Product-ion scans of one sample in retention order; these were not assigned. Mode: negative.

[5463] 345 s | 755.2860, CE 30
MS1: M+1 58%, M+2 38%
111.9984	3
152.9964	6
279.2335	8
293.1386	4
293.1798	100
294.1830	9
339.3280	11

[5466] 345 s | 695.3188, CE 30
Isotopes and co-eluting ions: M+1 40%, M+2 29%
96.9605	5
152.9964	4
279.2332	7
280.2376	3
281.2485	3
293.1800	100
294.1831	36
295.1786	20
511.1696	3
529.1843	2

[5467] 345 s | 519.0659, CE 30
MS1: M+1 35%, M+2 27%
102.8529	28
116.9300	35
347.0124	46
348.0113	56
349.0122	100
463.0973	31

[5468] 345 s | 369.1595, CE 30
56.9166	78
296.1986	100
300.1805	89

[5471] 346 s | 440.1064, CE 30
61.9886	10
116.9291	11
120.9606	19
122.9563	18
269.0337	100
270.0353	54
271.0338	46
272.0334	10
325.1867	21
402.1320	11

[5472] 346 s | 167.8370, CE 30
41.6613	5
46.7426	6
65.7719	5
66.1690	6
76.9743	5
132.8681	100
141.7016	7
167.8360	26

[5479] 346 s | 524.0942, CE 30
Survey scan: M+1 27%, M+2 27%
61.9885	100
71.9166	6
391.2360	42
392.2349	14
430.1877	7
469.2128	9

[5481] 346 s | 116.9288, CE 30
73.0296	1
99.9260	2
116.9289	100

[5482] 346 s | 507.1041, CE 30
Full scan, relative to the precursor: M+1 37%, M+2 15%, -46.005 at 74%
329.0054	7
347.0146	6
461.0238	10
461.0992	100
462.0999	15

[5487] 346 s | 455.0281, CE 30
81.9606	7
88.9681	7
135.0045	9
157.8426	9
161.9787	8
281.0280	7
391.2345	100
397.2292	26
409.2448	95

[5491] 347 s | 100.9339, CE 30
59.0140	1
73.0297	1
100.9339	100

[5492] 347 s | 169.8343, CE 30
125.0249	24
132.8683	35
134.8657	100
169.8346	46

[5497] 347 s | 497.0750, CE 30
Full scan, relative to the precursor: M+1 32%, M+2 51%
180.8898	12
228.0845	12
269.2504	20
434.3093	11
452.3073	10
461.0992	100
463.4552	14
492.1511	10

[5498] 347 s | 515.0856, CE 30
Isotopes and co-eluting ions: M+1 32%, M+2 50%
347.0117	100
348.0112	10
461.0990	20
462.0979	4
469.2127	4

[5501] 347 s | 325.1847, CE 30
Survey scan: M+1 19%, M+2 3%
325.0841	1
325.1042	1
325.1849	100
325.2859	1

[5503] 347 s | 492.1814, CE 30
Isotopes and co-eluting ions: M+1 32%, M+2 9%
116.9290	48
149.0580	12
276.9667	12
320.0407	11
430.8864	13
433.2639	100
434.2678	34

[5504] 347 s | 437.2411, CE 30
61.9884	62
82.9893	6
99.1068	6
117.0629	6
120.9604	35
269.0347	100
270.0368	11
401.1378	6
411.4656	5

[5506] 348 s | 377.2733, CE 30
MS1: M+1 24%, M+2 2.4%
82.1126	86
84.1133	77
110.0493	76
114.8905	81
116.9284	94
146.1751	74
333.2419	100

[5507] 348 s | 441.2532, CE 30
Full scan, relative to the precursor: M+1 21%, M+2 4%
96.9602	3
158.1106	1
441.2537	100

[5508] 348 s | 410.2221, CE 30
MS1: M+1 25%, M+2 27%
78.9596	21
152.9961	100
166.9458	14
296.0419	14
322.7804	14
325.1831	26
391.2357	73
392.2373	41
395.2058	16

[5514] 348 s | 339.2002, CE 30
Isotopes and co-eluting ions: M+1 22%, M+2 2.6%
178.8501	1
185.2391	1
263.8164	2
339.2003	100

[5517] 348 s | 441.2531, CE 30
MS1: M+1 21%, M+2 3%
96.9603	6
165.8116	1
324.0852	1
433.1914	1
441.2536	100

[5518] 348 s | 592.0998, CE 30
72.8957	86
120.7420	80
199.6955	76
418.1714	100

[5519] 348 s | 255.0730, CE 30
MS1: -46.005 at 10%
63.1496	100
82.1570	99
208.7566	88
224.4691	89
231.0952	92
247.3208	91

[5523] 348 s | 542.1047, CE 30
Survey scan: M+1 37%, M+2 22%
61.9885	100
100.9338	13
116.9292	14
180.8908	20
226.2737	8
248.0607	7
538.6129	9

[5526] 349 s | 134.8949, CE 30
134.0478	1
134.8671	8
134.8950	100
134.9160	1
134.9221	1
134.9394	1

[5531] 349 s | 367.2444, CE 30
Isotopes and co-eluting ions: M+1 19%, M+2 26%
52.0034	56
61.0291	51
116.9294	100
188.0305	60

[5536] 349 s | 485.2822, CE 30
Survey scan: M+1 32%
53.9213	4
96.9603	1
485.2826	100

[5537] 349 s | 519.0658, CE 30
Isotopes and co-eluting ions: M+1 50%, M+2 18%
116.9284	24
347.0126	33
348.0116	34
349.0090	100
350.0154	18
463.0984	25

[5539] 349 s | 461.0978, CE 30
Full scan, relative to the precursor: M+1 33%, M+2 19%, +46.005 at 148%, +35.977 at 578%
59.0372	5
87.9554	6
202.1679	6
216.2173	6
217.0145	5
329.0002	29
347.0134	12
443.0878	6
461.0986	100

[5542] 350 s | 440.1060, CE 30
56.9058	42
168.8263	44
269.0349	100
270.0369	84
271.0339	49
427.1673	47

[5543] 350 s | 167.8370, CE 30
48.0772	6
132.8682	100
164.1668	6
167.8373	31

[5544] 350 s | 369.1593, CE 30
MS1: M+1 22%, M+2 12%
55.0513	100
55.4790	82
90.2956	97

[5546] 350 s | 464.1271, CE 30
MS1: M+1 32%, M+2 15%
61.9885	100
419.0536	2

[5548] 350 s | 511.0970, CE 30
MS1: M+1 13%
205.9024	48
281.2466	56
282.2521	100
360.6537	45

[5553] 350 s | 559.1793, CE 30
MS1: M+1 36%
328.7239	1
420.7059	1
530.1796	1
531.1849	1
544.1565	2
559.1795	100

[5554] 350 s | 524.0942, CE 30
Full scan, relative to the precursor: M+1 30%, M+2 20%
61.9885	100
73.9577	6
113.0364	5
195.9411	5
391.2344	42
392.2354	6

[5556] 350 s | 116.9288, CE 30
73.0297	1
99.9260	2
116.9288	100

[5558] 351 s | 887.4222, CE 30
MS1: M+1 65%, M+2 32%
485.2833	100
486.2863	10

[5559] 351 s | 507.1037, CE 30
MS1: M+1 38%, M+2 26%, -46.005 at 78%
126.1627	5
218.7634	5
329.0054	7
347.0094	9
449.0601	5
461.0985	100
462.0999	12

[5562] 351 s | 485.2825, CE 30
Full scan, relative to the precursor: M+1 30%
54.0328	100
88.0286	25
100.1140	20
242.8219	21

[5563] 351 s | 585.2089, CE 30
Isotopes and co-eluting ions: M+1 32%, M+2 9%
61.9883	4
65.0243	4
74.0748	3
100.9345	4
258.9715	2
499.2641	17
500.2726	2
539.2032	15
567.1946	14
585.2083	100

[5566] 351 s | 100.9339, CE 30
59.0140	1
73.0296	2
100.9339	100

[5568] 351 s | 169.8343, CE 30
125.0249	24
125.8399	6
132.8679	30
134.8658	100
169.8340	44

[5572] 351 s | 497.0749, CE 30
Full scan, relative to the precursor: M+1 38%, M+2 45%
81.0519	9
230.0518	14
230.0821	12
269.2498	16
328.3237	9
461.0970	100
461.1656	11
462.0966	11

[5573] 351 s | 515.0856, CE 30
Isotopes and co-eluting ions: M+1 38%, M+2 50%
214.9134	2
347.0117	100
348.0137	10
461.0983	21
462.0982	3
469.2111	2

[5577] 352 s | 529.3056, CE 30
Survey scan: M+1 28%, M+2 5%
61.9887	2
96.9606	3
516.9429	1
529.3059	100

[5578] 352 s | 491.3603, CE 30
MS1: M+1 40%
236.0891	6
331.3221	7
433.2650	100
434.2677	10

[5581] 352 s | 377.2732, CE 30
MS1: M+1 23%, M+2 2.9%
150.1026	100
168.8944	93
210.0805	85
372.7039	94

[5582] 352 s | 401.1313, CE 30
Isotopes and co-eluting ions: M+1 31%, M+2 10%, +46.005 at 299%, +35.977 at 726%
251.0245	4
269.0344	100
270.0343	7

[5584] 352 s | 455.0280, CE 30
61.9841	6
112.9367	6
120.9602	43
122.9569	7
349.1627	5
391.2344	100
409.2472	83
419.0499	6

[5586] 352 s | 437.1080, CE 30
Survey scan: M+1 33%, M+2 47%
61.9887	3
85.9829	2
151.1533	2
152.9957	3
269.0347	100
269.0717	5
270.0358	7
401.1337	6
402.1273	3

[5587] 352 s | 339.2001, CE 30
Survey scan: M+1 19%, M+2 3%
128.1040	1
339.2005	100

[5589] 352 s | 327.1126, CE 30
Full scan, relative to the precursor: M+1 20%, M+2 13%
105.8851	94
108.1474	100
282.9325	96

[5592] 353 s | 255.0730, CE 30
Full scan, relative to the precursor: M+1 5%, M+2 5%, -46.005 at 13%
72.1662	100
72.4474	95

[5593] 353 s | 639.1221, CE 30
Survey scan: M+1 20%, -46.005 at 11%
116.9286	100
118.1564	41
341.7944	42
393.0513	51
413.0636	98
433.0685	71
453.0769	91
469.2103	71
470.2145	58

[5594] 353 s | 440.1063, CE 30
51.4898	92
60.3075	94
163.7305	100

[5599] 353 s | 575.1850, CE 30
173.0284	6
173.0455	32
180.8535	5
274.8811	100
275.8823	8
306.7857	5
369.0552	6
388.9675	52
389.9684	7
406.9796	17

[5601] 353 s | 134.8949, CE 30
134.0475	1
134.8672	7
134.8950	100
134.9160	1
134.9220	1
134.9395	1

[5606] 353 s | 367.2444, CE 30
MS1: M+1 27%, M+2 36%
96.9606	100
117.1086	70
186.0958	72
317.3716	81

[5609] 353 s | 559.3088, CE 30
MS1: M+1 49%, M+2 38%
361.0181	82
391.2371	100
544.4980	79

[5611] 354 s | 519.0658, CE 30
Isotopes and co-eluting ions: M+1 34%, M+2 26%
116.9288	32
347.0104	32
348.0118	50
349.0095	100
350.0087	26
351.0121	14
462.1019	12
463.0970	28
464.0971	5
484.0546	6

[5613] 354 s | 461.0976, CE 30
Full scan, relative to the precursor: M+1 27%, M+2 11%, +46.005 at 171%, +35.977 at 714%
104.0810	4
265.0492	5
310.9916	5
329.0002	28
330.0019	6
347.0131	13
431.0528	7
443.0917	6
449.0604	4
461.0989	100

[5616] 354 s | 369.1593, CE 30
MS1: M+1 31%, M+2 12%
67.0247	17
97.0450	16
114.0161	18
168.9899	93
323.3336	100

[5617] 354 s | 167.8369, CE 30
68.1432	6
70.2533	5
74.8421	5
86.2094	5
102.3579	6
132.8682	100
138.6798	5
158.2589	6
167.8374	27

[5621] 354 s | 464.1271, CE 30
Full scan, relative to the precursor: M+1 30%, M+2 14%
61.9885	100

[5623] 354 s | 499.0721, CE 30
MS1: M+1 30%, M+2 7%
56.2240	100
59.4971	90
59.6262	94
66.7916	91
177.3834	94
180.7453	85
461.1040	96
463.0977	96
472.0172	92

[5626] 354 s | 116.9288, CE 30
99.9260	2
116.9289	100

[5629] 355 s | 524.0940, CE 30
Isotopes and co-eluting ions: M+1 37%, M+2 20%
56.0745	4
61.9885	100
336.7104	5
391.2318	39
392.2370	13
469.2134	8

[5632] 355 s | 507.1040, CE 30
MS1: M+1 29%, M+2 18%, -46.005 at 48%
54.0856	3
66.9686	4
67.0352	4
96.8746	4
145.1090	4
154.1626	4
329.0012	7
461.0991	100
462.0981	12

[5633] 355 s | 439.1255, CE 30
84.9277	4
99.9262	7
102.9331	4
151.0482	4
269.0343	43
270.0361	14
271.0327	12
375.1635	68
439.1260	100

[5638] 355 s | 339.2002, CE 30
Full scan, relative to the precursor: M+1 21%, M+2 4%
121.9036	22
172.1958	22
283.2628	100
300.7081	27

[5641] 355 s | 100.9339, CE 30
59.0139	1
73.0297	1
100.9339	100

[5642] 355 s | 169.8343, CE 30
125.0251	25
132.8683	38
134.8656	100
169.8342	44

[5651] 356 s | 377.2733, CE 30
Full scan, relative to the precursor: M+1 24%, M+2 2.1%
54.5212	75
75.1448	85
106.7998	70
183.1696	100
338.9427	76

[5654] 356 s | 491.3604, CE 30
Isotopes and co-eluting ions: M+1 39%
88.8508	5
90.2038	5
101.3896	4
105.1576	5
232.7081	5
433.2644	100
434.2689	13
476.1769	7

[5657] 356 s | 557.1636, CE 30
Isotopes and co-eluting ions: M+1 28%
61.9085	4
62.9903	1
77.0054	1
327.8114	1
529.1683	1
557.1642	100

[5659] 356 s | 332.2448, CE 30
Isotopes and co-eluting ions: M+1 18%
51.5417	69
90.7193	64
95.7341	66
101.7389	77
154.9479	100

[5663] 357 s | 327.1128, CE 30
53.7884	81
85.1467	93
108.2212	88
163.5958	100
229.1386	95

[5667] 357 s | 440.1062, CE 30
151.9816	20
239.7260	24
269.0347	100
270.0365	46
271.0338	40
375.1681	43
381.1227	22
417.7417	24

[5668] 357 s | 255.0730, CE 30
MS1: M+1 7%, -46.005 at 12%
61.9226	88
71.1603	90
108.6721	100

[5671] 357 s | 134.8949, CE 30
134.0477	1
134.8674	7
134.8950	100
134.9159	1
134.9221	1
134.9399	1

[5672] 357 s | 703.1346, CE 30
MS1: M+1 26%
185.8942	31
255.2345	53
269.2512	39
281.2482	47
367.4238	34
377.0396	42
397.0509	52
457.0619	73
477.0757	100
497.0779	81

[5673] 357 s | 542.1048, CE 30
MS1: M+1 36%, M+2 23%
61.9885	100
153.9209	5
237.1811	5
447.0623	6

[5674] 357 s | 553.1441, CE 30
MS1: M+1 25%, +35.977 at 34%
100.9524	20
112.9047	20
115.9513	22
116.9290	100
194.9060	24
409.8980	19

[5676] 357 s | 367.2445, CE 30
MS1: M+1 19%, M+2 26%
95.8699	91
96.9490	83
104.9947	99
114.9069	87
116.9249	96
223.1319	100

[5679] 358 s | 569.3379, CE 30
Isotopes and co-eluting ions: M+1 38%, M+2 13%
61.9886	5
391.2351	100
392.2380	15
420.1877	4
523.3365	6
532.2156	4
544.2513	4

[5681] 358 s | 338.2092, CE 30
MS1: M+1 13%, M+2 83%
96.9602	11
338.2094	100

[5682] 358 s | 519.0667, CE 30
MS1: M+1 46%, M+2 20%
116.9293	28
207.1508	25
348.0143	90
349.0103	100
350.0139	40
463.1014	34

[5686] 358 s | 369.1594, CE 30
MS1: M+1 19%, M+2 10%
54.9955	13
84.9060	13
104.1128	14
168.9893	94
194.0275	14
323.1537	25
323.3323	100

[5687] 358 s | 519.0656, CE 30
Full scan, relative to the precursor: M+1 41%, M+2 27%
76.0904	18
116.9293	45
343.2619	25
347.0116	31
348.0145	47
349.0114	100
350.0185	23
373.9787	30
463.0932	47

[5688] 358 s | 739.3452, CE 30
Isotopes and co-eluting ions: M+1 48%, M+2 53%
78.0385	3
279.2352	5
337.2062	100
338.2100	6

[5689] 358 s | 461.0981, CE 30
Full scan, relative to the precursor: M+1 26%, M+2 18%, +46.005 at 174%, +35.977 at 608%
57.0386	4
274.2917	4
310.9956	6
329.0001	36
347.0121	15
443.0927	10
449.0603	7
461.0978	100

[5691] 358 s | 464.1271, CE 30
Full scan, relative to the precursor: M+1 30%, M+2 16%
61.9885	100
405.2317	3

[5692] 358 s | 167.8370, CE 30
55.0234	5
80.9338	5
132.8681	100
167.8372	33

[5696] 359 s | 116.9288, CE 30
99.9261	2
116.9289	100

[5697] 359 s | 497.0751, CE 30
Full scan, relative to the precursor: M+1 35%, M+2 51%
105.9399	9
165.0371	9
298.2894	9
427.7016	10
461.0988	100

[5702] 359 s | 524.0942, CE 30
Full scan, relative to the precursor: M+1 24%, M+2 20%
61.9885	100
96.8784	4
152.9969	7
158.9248	4
391.2357	46
392.2387	16
447.1909	5
469.2129	8

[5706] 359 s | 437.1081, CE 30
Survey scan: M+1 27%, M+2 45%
76.0423	2
100.9342	6
116.9287	13
180.8908	15
269.0343	100
269.0712	3
270.0354	6
391.2475	2
401.1332	8
430.3018	2

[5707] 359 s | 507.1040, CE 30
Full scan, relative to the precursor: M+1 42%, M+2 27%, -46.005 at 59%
152.1867	3
329.0019	8
407.0108	3
420.1803	4
461.0987	100
462.1002	15

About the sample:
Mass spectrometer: Thermo Orbitrap Exploris 120
Study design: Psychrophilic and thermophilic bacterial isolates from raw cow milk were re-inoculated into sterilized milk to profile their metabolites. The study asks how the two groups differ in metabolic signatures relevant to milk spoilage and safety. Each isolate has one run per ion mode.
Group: psychrophile
Strain: isolate B61
Material: sterilized milk culture
Treatment: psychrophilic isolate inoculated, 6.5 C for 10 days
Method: negative ion mode
Title: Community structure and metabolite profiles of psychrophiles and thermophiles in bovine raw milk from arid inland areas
